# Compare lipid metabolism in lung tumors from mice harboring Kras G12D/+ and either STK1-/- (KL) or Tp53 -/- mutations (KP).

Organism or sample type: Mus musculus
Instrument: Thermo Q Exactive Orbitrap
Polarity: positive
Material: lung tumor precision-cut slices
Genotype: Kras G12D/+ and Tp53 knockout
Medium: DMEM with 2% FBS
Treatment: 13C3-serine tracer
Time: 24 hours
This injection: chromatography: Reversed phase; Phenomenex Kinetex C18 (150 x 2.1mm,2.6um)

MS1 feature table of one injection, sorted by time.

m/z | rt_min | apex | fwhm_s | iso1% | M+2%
909.764 | 17.36 | 1.3e6 | 27 | - | -
1474.057 | 17.37 | 7.0e5 | 17 | 48 | -
959.778 | 17.37 | 7.2e5 | 19 | - | -
836.676 | 17.38 | 7.5e5 | 12 | 66 | 24
996.792 | 17.40 | 2.1e6 | 25 | - | -
1473.054 | 17.40 | 7.3e5 | 17 | - | -
1002.751 | 17.41 | 8.9e5 | 14 | 72 | 28
548.540 | 17.41 | 7.3e5 | 8 | 39 | -
956.770 | 17.41 | 6.8e5 | 17 | 51 | -
1456.027 | 17.41 | 6.4e5 | 15 | 97 | -
1000.805 | 17.43 | 6.6e5 | 18 | - | -
995.789 | 17.44 | 4.8e6 | 25 | - | -
984.895 | 17.44 | 8.0e5 | 40 | 73 | -
999.742 | 17.44 | 6.5e5 | 16 | - | -
748.681 | 17.44 | 9.4e5 | 13 | - | -
1006.865 | 17.46 | 1.2e6 | 37 | - | -
762.660 | 17.47 | 2.0e6 | 14 | 49 | 15
983.864 | 17.47 | 9.7e5 | 50 | - | -
1424.392 | 17.48 | 2.6e6 | 12 | 126 | -
935.803 | 17.48 | 1.1e6 | 27 | - | -
934.853 | 17.49 | 7.4e5 | 21 | - | -
960.894 | 17.49 | 5.9e5 | 22 | - | -
1005.866 | 17.51 | 3.1e6 | 26 | - | -
815.700 | 17.51 | 1.8e6 | 2 | 67 | -
813.684 | 17.51 | 1.4e6 | 2 | - | -
724.527 | 17.51 | 1.1e6 | 11 | 48 | -
650.644 | 17.51 | 9.8e5 | 2 | - | -
811.668 | 17.51 | 6.3e5 | 2 | - | -
768.554 | 17.51 | 5.9e5 | 2 | - | -
890.816 | 17.51 | 1.1e6 | 33 | - | -
936.803 | 17.52 | 8.0e5 | 27 | - | -
868.783 | 17.52 | 7.0e5 | 18 | - | -
962.854 | 17.52 | 6.3e5 | 21 | - | -
876.714 | 17.52 | 5.4e5 | 14 | - | -
889.762 | 17.53 | 1.4e6 | 21 | - | -
1002.848 | 17.54 | 2.0e6 | 50 | - | -
913.841 | 17.56 | 1.0e6 | 24 | - | -
986.911 | 17.56 | 5.8e5 | 35 | - | -
563.540 | 17.57 | 8.6e5 | 21 | - | -
864.766 | 17.57 | 7.9e5 | 9 | - | -
855.812 | 17.57 | 5.5e5 | 20 | - | -
1004.864 | 17.58 | 4.0e6 | 24 | - | -
978.848 | 17.58 | 3.4e6 | 45 | - | -
1003.851 | 17.58 | 1.5e6 | 48 | - | -
867.780 | 17.58 | 1.2e6 | 20 | - | -
782.723 | 17.58 | 8.4e5 | 16 | 45 | 15
908.776 | 17.58 | 5.9e5 | 18 | - | -
934.822 | 17.59 | 3.4e6 | 19 | 64 | -
933.849 | 17.59 | 2.3e6 | 23 | - | -
862.822 | 17.59 | 2.2e6 | 23 | 63 | 23
933.789 | 17.59 | 9.8e5 | 24 | 69 | -
965.802 | 17.59 | 6.0e5 | 18 | 69 | 53
865.769 | 17.59 | 5.8e5 | 10 | - | -
912.838 | 17.60 | 1.7e6 | 24 | - | -
890.764 | 17.60 | 9.2e5 | 19 | - | -
941.699 | 17.60 | 7.4e5 | 17 | 67 | -
958.821 | 17.60 | 5.4e5 | 20 | - | -
928.736 | 17.61 | 3.5e6 | 15 | - | -
944.710 | 17.61 | 1.1e6 | 15 | 49 | -
907.773 | 17.61 | 9.2e5 | 18 | - | -
927.732 | 17.61 | 7.3e5 | 13 | - | -
882.755 | 17.63 | 8.6e5 | 27 | - | -
696.665 | 17.64 | 3.5e6 | 15 | 56 | 15
937.840 | 17.64 | 1.0e6 | 19 | - | -
925.726 | 17.65 | 2.3e6 | 15 | 67 | -
929.739 | 17.65 | 2.0e6 | 14 | 32 | 10
885.765 | 17.65 | 1.1e6 | 14 | 57 | 22
910.783 | 17.65 | 7.5e5 | 20 | 68 | 27
974.793 | 17.65 | 1.3e6 | 10 | - | -
853.769 | 17.65 | 6.0e5 | 10 | 67 | -
883.758 | 17.65 | 5.8e5 | 19 | 54 | -
708.713 | 17.66 | 1.0e6 | 9 | 21 | -
1202.335 | 17.66 | 9.6e5 | 8 | - | -
824.752 | 17.67 | 4.8e6 | 12 | 34 | -
688.696 | 17.67 | 4.1e6 | 9 | 56 | 14
1203.335 | 17.67 | 1.2e6 | 8 | - | -
977.739 | 17.67 | 1.1e6 | 11 | - | -
850.698 | 17.67 | 5.7e5 | 10 | - | -
855.776 | 17.68 | 6.9e5 | 8 | 65 | 93
728.689 | 17.69 | 1.3e6 | 10 | 52 | -
903.723 | 17.69 | 1.1e6 | 13 | - | -
973.725 | 17.70 | 1.5e6 | 12 | 58 | -
852.704 | 17.70 | 1.3e6 | 12 | 54 | 20
701.620 | 17.70 | 1.3e6 | 17 | 55 | -
1204.334 | 17.70 | 1.1e6 | 9 | 68 | -
825.694 | 17.70 | 7.9e5 | 12 | 53 | 27
828.704 | 17.71 | 9.0e5 | 12 | 46 | 17
976.735 | 17.72 | 1.8e6 | 12 | - | -
918.694 | 17.72 | 5.6e5 | 14 | 68 | -
849.694 | 17.72 | 9.7e5 | 12 | - | -
900.713 | 17.72 | 9.0e5 | 14 | 41 | -
992.709 | 17.73 | 7.7e5 | 12 | - | -
989.699 | 17.73 | 5.4e5 | 13 | 75 | -
756.553 | 17.88 | 9.1e5 | 12 | 38 | -
730.539 | 17.88 | 7.1e5 | 7 | 38 | -
810.602 | 17.88 | 6.8e5 | 12 | - | -
760.586 | 17.94 | 2.9e6 | 8 | 44 | -
758.570 | 17.95 | 4.4e6 | 7 | 47 | -
706.539 | 17.95 | 4.1e6 | 11 | 44 | 10
782.570 | 17.95 | 2.4e6 | 7 | 51 | 18
703.575 | 17.95 | 2.1e6 | 10 | 45 | 7
813.685 | 17.95 | 2.0e6 | 9 | 50 | -
815.701 | 17.95 | 1.9e6 | 10 | 51 | 16
718.575 | 17.95 | 1.3e6 | 11 | 41 | -
806.570 | 17.95 | 1.2e6 | 3 | 45 | 23
786.602 | 17.95 | 1.0e6 | 8 | 49 | -
811.670 | 17.95 | 7.3e5 | 11 | 58 | -
627.535 | 17.95 | 5.9e5 | 15 | 43 | -
834.526 | 17.99 | 1.2e6 | 19 | 59 | -
784.513 | 17.99 | 7.1e5 | 16 | 55 | -
810.527 | 17.99 | 6.3e5 | 17 | - | -
605.551 | 18.00 | 6.1e5 | 17 | 43 | 9
836.544 | 18.01 | 2.7e6 | 16 | 64 | -
815.554 | 18.01 | 1.9e6 | 16 | 36 | 14
839.554 | 18.01 | 1.6e6 | 16 | 37 | -
811.525 | 18.01 | 5.5e5 | 15 | - | -
788.545 | 18.02 | 2.6e6 | 17 | 58 | -
793.570 | 18.02 | 1.9e6 | 17 | - | -
763.533 | 18.02 | 7.8e5 | 16 | 21 | -
838.558 | 18.04 | 8.0e5 | 16 | - | -
840.575 | 18.04 | 6.8e5 | 16 | - | -
762.529 | 18.05 | 1.5e6 | 16 | - | -
794.573 | 18.06 | 6.9e5 | 17 | - | -
